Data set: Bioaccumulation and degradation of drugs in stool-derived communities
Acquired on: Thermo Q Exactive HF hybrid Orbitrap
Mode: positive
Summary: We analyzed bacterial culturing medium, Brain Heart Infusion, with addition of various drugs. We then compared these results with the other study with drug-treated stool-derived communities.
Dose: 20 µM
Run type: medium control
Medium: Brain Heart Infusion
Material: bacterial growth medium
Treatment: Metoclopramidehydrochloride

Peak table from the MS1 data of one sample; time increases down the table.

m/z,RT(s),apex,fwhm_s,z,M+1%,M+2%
303.145,158,4.3e6,2,1,23,-
276.156,158,4.2e6,5,-,-,-
277.085,158,3.8e6,2,-,-,-
856.442,158,3.6e6,2,1,45,14
578.286,158,2.6e6,2,1,28,-
280.091,158,1.1e6,2,-,-,-
393.250,158,8.4e5,2,-,-,-
201.123,158,7.7e5,7,-,-,-
265.122,158,7.5e5,2,-,-,-
329.146,158,7.0e5,4,-,-,-
484.325,158,5.9e5,6,-,-,-
367.170,158,5.2e5,3,-,-,-
342.155,158,5.0e5,2,-,-,-
228.098,158,4.9e5,3,-,-,-
289.187,158,4.8e5,2,-,-,-
171.113,158,4.7e5,9,-,-,-
145.097,158,4.4e5,3,-,-,-
352.151,158,4.1e5,4,-,-,-
534.259,158,4.0e5,3,-,-,-
331.161,158,3.9e5,3,-,-,-
220.131,158,3.9e5,5,-,-,-
405.235,158,3.8e5,2,-,-,-
256.202,158,3.5e5,2,-,-,-
356.193,158,3.2e5,2,-,-,-
504.246,159,1.9e6,3,1,28,-
239.150,159,1.0e6,3,-,-,-
171.077,159,9.5e5,2,-,-,-
341.182,159,8.1e5,4,-,-,-
403.219,159,6.7e5,9,-,-,-
280.130,159,6.2e5,2,-,-,-
556.310,159,5.2e5,2,-,-,-
848.929,159,5.0e5,2,2,127,-
241.082,159,4.8e5,2,-,-,-
435.272,159,4.7e5,4,-,-,-
466.207,159,4.7e5,2,-,-,-
74.928,159,4.5e5,2,-,-,-
557.276,159,4.0e5,2,-,-,-
469.209,159,3.2e5,2,-,-,-
237.090,159,3.4e6,2,-,-,-
436.217,159,1.5e6,6,-,-,-
